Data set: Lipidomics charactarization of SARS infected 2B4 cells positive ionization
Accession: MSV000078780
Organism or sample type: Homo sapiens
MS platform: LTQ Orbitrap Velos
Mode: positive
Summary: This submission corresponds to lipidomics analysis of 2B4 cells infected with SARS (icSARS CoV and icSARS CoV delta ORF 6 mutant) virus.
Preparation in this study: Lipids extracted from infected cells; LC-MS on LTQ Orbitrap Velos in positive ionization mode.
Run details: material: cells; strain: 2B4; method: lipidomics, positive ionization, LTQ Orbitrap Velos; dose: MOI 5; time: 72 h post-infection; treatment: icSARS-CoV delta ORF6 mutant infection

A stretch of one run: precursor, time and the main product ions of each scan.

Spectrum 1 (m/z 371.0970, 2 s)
(91.057 12)
(266.997 5)
(268.976 7)
(281.048 4)
(285.007 100)
(299.059 5)
(355.066 39)

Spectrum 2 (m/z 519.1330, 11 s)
(281.056 28)
(382.973 21)
(404.955 19)
(443.143 22)
(459.213 42)
(462.291 17)
(475.295 29)
(476.444 17)
(477.807 31)
(483.247 23)
(500.759 100)
(501.405 83)
(502.244 55)
(503.132 76)
(507.204 65)
(507.942 35)
(510.429 49)
(513.138 24)

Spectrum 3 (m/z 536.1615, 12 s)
(149.044 43)
(167.054 15)
(221.082 10)
(223.062 9)
(239.093 6)
(281.049 65)
(299.059 100)
(341.015 8)
(344.973 26)
(359.025 15)
(415.033 33)

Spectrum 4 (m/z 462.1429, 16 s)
(355.270 5)
(418.122 4)
(444.038 17)
(445.098 100)
(453.000 5)

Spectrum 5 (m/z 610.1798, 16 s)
(149.044 14)
(167.054 4)
(221.083 25)
(239.093 13)
(281.049 12)
(285.007 34)
(299.059 20)
(344.974 6)
(355.067 100)
(400.982 11)
(415.033 8)
(418.992 7)

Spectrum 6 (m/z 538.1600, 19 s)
(149.044 72)
(151.040 18)
(167.054 20)
(221.082 10)
(281.049 57)
(282.049 23)
(283.046 66)
(299.059 80)
(300.059 40)
(301.056 100)
(344.974 14)
(346.972 29)
(359.027 11)
(361.022 20)
(417.031 59)
(460.947 13)
(521.914 19)
(522.913 16)

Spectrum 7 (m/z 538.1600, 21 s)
(280.992 8)
(281.991 4)
(282.994 12)
(505.096 31)
(519.243 5)
(520.187 20)
(521.116 100)
(528.829 4)

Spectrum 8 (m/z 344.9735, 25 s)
(185.025 5)
(199.089 5)
(213.037 12)
(227.064 5)
(231.089 5)
(245.110 5)
(299.135 6)
(301.127 6)
(309.154 6)
(317.153 6)
(326.147 17)
(327.157 100)
(328.100 12)
(329.051 4)

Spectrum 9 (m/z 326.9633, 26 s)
(133.028 11)
(174.939 9)
(177.038 6)
(215.128 5)
(251.000 93)
(252.192 6)
(253.144 5)
(267.146 10)
(269.184 9)
(280.173 9)
(281.132 9)
(283.100 8)
(291.145 9)
(299.141 8)
(308.174 83)
(309.135 100)
(310.111 11)
(318.315 6)

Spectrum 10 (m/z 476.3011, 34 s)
(104.041 6)
(131.068 6)
(133.085 100)
(177.111 18)
(207.133 6)
(215.074 5)
(238.047 25)
(253.058 7)
(306.161 5)
(405.806 5)
(413.068 6)
(414.222 6)
(420.228 6)
(440.238 6)
(441.066 35)
(458.135 7)
(458.293 13)
(459.269 6)

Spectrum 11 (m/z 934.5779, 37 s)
(674.574 13)
(802.773 8)
(847.592 8)
(889.712 8)
(890.517 27)
(891.745 13)
(893.634 9)
(897.571 19)
(898.595 14)
(899.566 18)
(907.130 12)
(912.648 35)
(915.138 10)
(916.609 100)
(917.485 49)
(919.273 32)
(921.158 18)
(927.362 8)

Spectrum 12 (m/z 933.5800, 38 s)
(673.574 12)
(817.861 20)
(828.261 7)
(829.667 7)
(861.801 33)
(873.387 18)
(889.542 11)
(890.670 8)
(898.697 7)
(910.856 35)
(913.608 22)
(915.498 100)
(916.492 16)
(918.349 18)
(920.640 15)
(922.149 22)
(923.555 56)
(924.353 9)

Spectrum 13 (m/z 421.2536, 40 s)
(154.920 44)
(267.196 12)
(341.197 5)
(358.191 5)
(359.243 4)
(361.247 4)
(362.926 5)
(375.152 7)
(377.194 9)
(385.340 12)
(386.182 4)
(393.174 5)
(403.130 100)
(404.101 43)
(404.947 4)
(411.899 13)
(412.689 7)

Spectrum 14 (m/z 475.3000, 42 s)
(363.125 13)
(377.231 5)
(415.213 7)
(416.202 32)
(419.214 100)
(439.209 8)
(453.313 5)
(457.205 49)
(458.175 16)
(466.007 7)
(466.823 9)

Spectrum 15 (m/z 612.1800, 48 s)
(149.044 13)
(221.083 24)
(222.084 11)
(223.079 11)
(239.094 12)
(281.050 11)
(285.007 30)
(286.008 11)
(287.005 26)
(299.060 13)
(300.060 10)
(301.058 11)
(346.974 9)
(355.066 59)
(356.067 31)
(357.064 100)
(402.977 9)
(417.030 10)

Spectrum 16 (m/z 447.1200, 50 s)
(403.113 5)
(411.131 6)
(416.204 6)
(428.378 8)
(429.227 36)
(430.188 13)
(431.065 100)
(438.345 4)

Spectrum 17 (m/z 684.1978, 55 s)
(149.044 21)
(167.054 9)
(221.082 25)
(223.061 5)
(225.041 24)
(239.093 20)
(281.049 14)
(285.008 21)
(299.059 14)
(341.015 49)
(355.067 49)
(359.025 100)
(400.982 8)
(420.062 5)
(429.085 27)
(475.003 5)

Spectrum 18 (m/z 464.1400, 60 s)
(122.052 23)
(126.845 24)
(126.888 25)
(140.975 25)
(163.074 25)
(251.035 26)
(281.136 23)
(313.875 30)
(404.939 100)
(446.000 38)

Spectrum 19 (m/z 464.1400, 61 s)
(171.095 5)
(197.032 6)
(295.046 4)
(296.719 6)
(323.179 6)
(404.198 9)
(415.021 6)
(420.209 7)
(428.241 11)
(429.294 17)
(436.294 5)
(446.213 100)
(447.131 87)
(452.952 5)
(454.514 22)
(455.256 28)
(456.129 6)
(457.990 10)

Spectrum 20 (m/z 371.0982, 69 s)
(91.057 16)
(111.043 5)
(129.054 5)
(149.043 6)
(266.997 5)
(268.261 7)
(268.977 8)
(285.007 100)
(299.060 6)
(355.066 44)

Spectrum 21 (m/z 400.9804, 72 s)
(201.126 19)
(227.155 8)
(255.253 14)
(256.276 8)
(299.152 21)
(300.218 45)
(301.142 21)
(329.217 22)
(341.280 6)
(355.140 7)
(357.171 10)
(365.306 8)
(382.252 26)
(383.259 100)
(384.213 21)
(385.075 6)
(385.960 18)
(391.735 15)

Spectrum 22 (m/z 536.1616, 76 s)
(149.044 46)
(167.054 15)
(221.083 11)
(223.062 9)
(239.093 6)
(281.049 69)
(299.059 100)
(326.962 4)
(341.016 8)
(344.973 26)
(359.025 14)
(415.033 37)
(520.914 9)

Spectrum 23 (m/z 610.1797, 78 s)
(91.057 14)
(149.044 39)
(167.054 10)
(221.082 41)
(239.093 26)
(266.997 6)
(268.976 8)
(281.049 25)
(285.007 100)
(299.059 40)
(339.035 4)
(344.973 14)
(355.067 78)
(400.981 20)
(415.034 5)
(418.989 14)
(425.320 4)

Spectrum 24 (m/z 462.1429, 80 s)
(402.975 6)
(418.399 7)
(444.187 35)
(445.104 100)
(452.990 11)
(453.754 5)

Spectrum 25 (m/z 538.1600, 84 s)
(280.981 7)
(281.994 4)
(283.003 12)
(433.302 5)
(505.093 40)
(519.343 7)
(520.243 20)
(521.135 100)

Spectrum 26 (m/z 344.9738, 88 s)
(315.109 4)
(326.255 21)
(327.117 100)
(328.080 9)
(328.965 11)

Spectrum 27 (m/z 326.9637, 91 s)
(174.908 10)
(250.957 100)
(308.155 6)
(309.144 21)

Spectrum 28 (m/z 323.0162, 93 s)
(98.983 1)
(116.030 1)
(175.000 1)
(199.138 1)
(223.037 1)
(251.032 6)
(252.035 1)
(295.021 7)
(298.219 1)
(304.022 11)
(305.025 6)
(323.016 100)

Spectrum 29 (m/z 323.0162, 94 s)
(137.116 8)
(179.104 6)
(210.925 15)
(235.132 6)
(241.244 6)
(253.071 8)
(255.752 5)
(263.179 11)
(265.113 4)
(277.233 10)
(279.211 5)
(287.200 9)
(288.058 7)
(292.143 5)
(295.350 10)
(304.240 15)
(305.149 100)
(306.114 35)

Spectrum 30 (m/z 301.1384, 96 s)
(119.096 2)
(125.130 3)
(145.857 3)
(191.841 3)
(199.069 3)
(203.257 3)
(240.230 11)
(256.249 3)
(271.724 3)
(301.139 100)

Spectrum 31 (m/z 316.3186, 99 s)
(106.119 11)
(129.947 5)
(180.950 8)
(188.129 5)
(217.187 7)
(227.170 6)
(260.199 4)
(270.255 23)
(271.205 7)
(281.204 6)
(283.050 6)
(285.946 6)
(287.076 5)
(289.125 8)
(298.148 100)
(299.176 43)
(300.182 10)
(306.899 10)

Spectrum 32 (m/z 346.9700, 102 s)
(108.044 100)
(239.080 6)
(254.043 7)
(269.976 4)
(311.039 6)
(329.049 26)

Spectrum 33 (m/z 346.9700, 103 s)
(108.001 15)
(302.848 14)
(304.161 5)
(319.272 5)
(324.877 5)
(329.033 100)
(330.106 18)

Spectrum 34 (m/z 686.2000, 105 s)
(342.984 9)
(355.044 9)
(356.148 12)
(357.074 14)
(429.177 40)
(430.100 37)
(431.051 100)
(588.483 6)
(624.535 5)
(626.300 6)
(627.217 5)
(642.410 9)
(645.189 8)
(664.279 7)
(667.562 9)
(668.513 27)
(669.379 13)
(674.445 37)

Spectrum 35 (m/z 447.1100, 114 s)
(403.238 7)
(416.284 5)
(428.387 7)
(429.216 25)
(430.074 10)
(431.059 100)
(431.783 5)
(437.907 6)

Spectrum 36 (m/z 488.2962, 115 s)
(291.054 6)
(327.337 6)
(390.274 6)
(397.288 5)
(401.129 16)
(406.302 6)
(415.206 100)
(427.903 6)
(429.245 8)
(435.330 5)
(444.341 16)
(445.863 17)
(453.160 10)
(470.210 81)
(471.139 61)
(472.212 5)
(473.165 5)
(488.298 54)

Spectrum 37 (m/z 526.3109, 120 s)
(341.257 27)
(385.355 15)
(507.419 6)
(508.309 100)
(509.284 24)
(517.188 10)
(518.077 11)

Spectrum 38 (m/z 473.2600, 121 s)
(287.858 10)
(369.233 7)
(397.385 11)
(399.180 11)
(413.151 42)
(415.471 7)
(417.208 21)
(429.267 25)
(430.954 41)
(437.269 11)
(450.293 14)
(451.195 14)
(455.143 100)
(456.204 35)
(457.090 10)
(461.953 9)
(464.695 28)
(467.317 10)

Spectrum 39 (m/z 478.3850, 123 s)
(337.335 19)
(342.281 6)
(345.181 4)
(391.229 7)
(397.085 6)
(418.261 7)
(419.468 5)
(434.167 11)
(435.101 5)
(442.330 6)
(443.184 9)
(451.118 9)
(456.974 6)
(460.164 88)
(461.078 100)
(462.016 24)
(465.544 5)
(469.405 20)

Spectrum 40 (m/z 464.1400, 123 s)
(95.085 19)
(126.048 18)
(169.907 21)
(197.020 28)
(198.793 25)
(224.127 21)
(270.951 22)
(296.791 22)
(318.746 23)
(363.261 25)
(404.938 100)

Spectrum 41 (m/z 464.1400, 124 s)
(197.001 9)
(198.101 6)
(296.143 6)
(339.317 9)
(376.958 6)
(403.464 7)
(404.092 14)
(405.200 8)
(418.140 7)
(420.267 19)
(429.285 7)
(441.766 12)
(442.367 9)
(446.261 98)
(447.127 100)
(448.210 8)
(455.350 30)
(464.134 39)

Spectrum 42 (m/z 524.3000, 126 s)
(339.256 42)
(419.345 5)
(437.330 5)
(481.306 5)
(506.203 100)
(507.176 22)
(515.864 6)

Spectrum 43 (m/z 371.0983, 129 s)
(91.057 11)
(111.043 5)
(129.054 5)
(268.977 5)
(281.049 6)
(285.007 100)
(355.067 43)

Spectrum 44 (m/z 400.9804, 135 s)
(201.093 19)
(271.164 6)
(283.281 12)
(299.074 14)
(300.143 32)
(301.218 15)
(327.126 9)
(329.145 15)
(341.158 9)
(355.251 8)
(357.218 9)
(369.811 6)
(382.190 21)
(383.182 100)
(384.213 31)
(385.056 7)
(386.011 29)
(392.433 8)

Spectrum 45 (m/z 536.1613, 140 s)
(149.044 42)
(167.054 13)
(221.082 11)
(223.062 8)
(239.093 5)
(281.049 65)
(299.059 100)
(341.014 8)
(344.973 25)
(359.025 15)
(415.033 35)
(520.914 10)

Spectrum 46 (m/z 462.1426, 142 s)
(418.183 4)
(427.157 5)
(444.126 33)
(445.116 100)
(453.289 9)
(454.068 5)

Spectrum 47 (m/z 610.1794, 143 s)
(149.044 14)
(221.083 27)
(239.093 16)
(281.049 13)
(285.007 35)
(299.059 22)
(344.974 7)
(355.067 100)
(400.982 11)
(415.032 5)
(418.991 8)
(425.321 5)

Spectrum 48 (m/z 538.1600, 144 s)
(149.044 75)
(151.040 25)
(167.054 27)
(184.071 27)
(223.062 20)
(281.049 60)
(282.049 26)
(283.046 68)
(299.060 100)
(300.061 43)
(301.056 100)
(344.973 18)
(346.971 37)
(361.022 19)
(417.030 76)
(460.948 32)
(521.914 50)
(522.912 33)

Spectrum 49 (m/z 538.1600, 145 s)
(281.009 8)
(282.047 5)
(283.060 11)
(433.316 5)
(505.091 31)
(519.368 5)
(520.302 30)
(521.158 100)
(522.108 4)
(529.626 5)

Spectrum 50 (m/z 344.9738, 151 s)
(314.934 4)
(326.334 15)
(327.109 100)
(328.089 14)
(328.999 17)

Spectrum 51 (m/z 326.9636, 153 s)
(98.984 60)
(153.068 2)
(174.991 15)
(233.034 4)
(285.008 2)
(308.059 3)
(326.961 100)

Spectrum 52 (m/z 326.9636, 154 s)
(174.976 6)
(250.951 100)
(309.116 16)

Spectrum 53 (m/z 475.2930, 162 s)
(363.150 13)
(415.280 6)
(416.235 22)
(419.183 100)
(432.174 6)
(457.178 23)
(458.228 14)
(465.882 7)

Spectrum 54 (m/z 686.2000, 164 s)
(341.071 6)
(342.025 10)
(343.044 7)
(355.002 12)
(357.064 21)
(429.085 43)
(430.077 52)
(431.073 100)
(447.143 5)
(501.352 7)
(588.290 7)
(642.362 8)
(644.889 7)
(663.888 5)
(667.477 6)
(668.223 17)
(669.199 37)
(674.415 29)

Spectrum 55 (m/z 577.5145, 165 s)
(265.213 9)
(321.343 4)
(341.382 4)
(479.434 7)
(533.227 8)
(534.252 8)
(542.488 4)
(543.208 18)
(549.350 4)
(559.229 47)
(560.142 35)
(561.112 100)
(568.182 6)
(568.919 17)

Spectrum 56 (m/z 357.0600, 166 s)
(91.056 12)
(108.044 23)
(263.039 4)
(268.993 6)
(270.971 5)
(285.007 26)
(286.007 14)
(287.004 100)
(291.705 4)
(357.064 89)

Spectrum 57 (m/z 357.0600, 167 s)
(115.093 12)
(220.804 8)
(227.231 6)
(245.190 28)
(267.292 13)
(269.034 43)
(285.217 11)
(287.099 8)
(294.763 7)
(297.132 12)
(315.121 6)
(321.258 10)
(329.125 10)
(334.358 8)
(339.113 100)
(340.097 74)
(341.070 9)
(348.000 8)

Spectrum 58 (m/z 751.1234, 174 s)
(653.707 4)
(716.174 100)
(732.659 11)
(733.613 36)
(734.237 87)

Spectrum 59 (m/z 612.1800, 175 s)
(149.043 19)
(182.059 9)
(182.082 22)
(183.067 20)
(221.082 31)
(223.078 14)
(239.093 17)
(281.052 12)
(285.007 30)
(286.007 17)
(287.005 24)
(299.060 16)
(301.057 12)
(355.067 62)
(356.067 32)
(357.064 100)
(420.988 9)
(595.109 32)

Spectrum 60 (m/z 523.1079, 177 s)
(184.126 11)
(479.293 6)
(488.298 4)
(504.430 35)
(505.208 100)
(506.165 21)
(514.091 10)

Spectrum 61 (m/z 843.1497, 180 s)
(411.057 71)
(412.042 100)
(808.113 32)

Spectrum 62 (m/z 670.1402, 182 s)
(109.136 5)
(125.116 6)
(155.193 6)
(179.933 5)
(199.943 6)
(233.988 7)
(238.048 40)
(339.952 7)
(404.034 7)
(412.042 100)
(423.952 7)
(447.068 7)
(467.564 6)
(635.110 14)
(654.894 13)

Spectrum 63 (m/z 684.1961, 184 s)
(91.056 10)
(125.041 5)
(149.044 33)
(167.054 8)
(209.768 5)
(221.082 31)
(223.064 6)
(225.041 34)
(239.094 17)
(281.049 11)
(285.007 41)
(290.975 5)
(299.058 15)
(341.015 48)
(355.065 15)
(359.025 100)
(400.983 10)
(418.991 9)

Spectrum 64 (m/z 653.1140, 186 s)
(341.351 6)
(355.055 4)
(467.421 10)
(468.388 20)
(555.430 5)
(580.284 5)
(581.327 4)
(609.311 5)
(617.117 6)
(634.405 25)
(635.278 100)
(636.367 19)
(643.753 7)
(644.894 4)

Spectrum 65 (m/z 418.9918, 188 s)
(127.100 9)
(265.296 21)
(275.254 15)
(293.183 4)
(327.094 6)
(359.199 8)
(363.201 91)
(375.271 5)
(377.417 6)
(381.850 5)
(383.459 7)
(400.338 20)
(401.125 100)
(402.279 23)
(402.953 13)
(409.267 5)
(410.049 5)
(410.717 5)

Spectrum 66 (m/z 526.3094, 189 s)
(341.239 26)
(385.299 8)
(421.378 6)
(482.213 5)
(508.310 100)
(509.234 22)
(517.905 9)

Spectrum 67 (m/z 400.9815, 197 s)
(150.863 9)
(201.047 15)
(227.088 11)
(255.230 10)
(299.279 21)
(300.114 28)
(301.103 10)
(311.190 16)
(329.209 26)
(341.170 14)
(365.235 10)
(382.254 12)
(383.239 96)
(384.247 24)
(385.912 51)
(391.866 14)
(392.659 21)
(400.984 100)

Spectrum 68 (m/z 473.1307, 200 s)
(375.305 21)
(385.121 7)
(399.217 8)
(413.090 52)
(417.329 33)
(426.249 7)
(429.344 22)
(431.150 58)
(434.223 12)
(437.380 13)
(451.067 11)
(454.271 17)
(455.180 100)
(456.215 54)
(458.688 7)
(463.876 24)
(464.768 7)
(468.350 7)

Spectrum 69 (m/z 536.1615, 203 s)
(149.044 43)
(167.054 13)
(221.083 10)
(223.062 9)
(239.093 6)
(281.049 65)
(299.060 100)
(341.015 8)
(344.974 24)
(359.026 16)
(415.033 33)

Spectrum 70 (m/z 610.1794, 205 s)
(91.057 13)
(149.044 36)
(167.054 11)
(221.082 43)
(225.042 5)
(239.093 23)
(266.997 6)
(268.976 7)
(281.049 25)
(285.007 100)
(299.059 43)
(344.974 14)
(355.067 75)
(400.981 21)
(415.032 5)
(418.992 15)

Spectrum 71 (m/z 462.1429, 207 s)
(444.093 14)
(445.088 100)

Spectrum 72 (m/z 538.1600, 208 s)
(149.044 67)
(151.040 20)
(167.054 22)
(221.083 12)
(281.049 56)
(282.050 29)
(283.046 58)
(299.059 81)
(300.060 41)
(301.056 100)
(344.973 12)
(345.973 12)
(346.971 32)
(361.023 19)
(417.031 62)
(460.947 15)
(521.914 25)
(522.912 22)

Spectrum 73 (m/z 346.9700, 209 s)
(108.044 100)
(109.047 9)
(239.079 7)
(254.043 5)
(269.977 11)
(311.040 8)
(329.049 59)

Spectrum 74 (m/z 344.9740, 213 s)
(315.082 5)
(326.108 16)
(327.084 100)
(328.351 10)
(329.022 21)
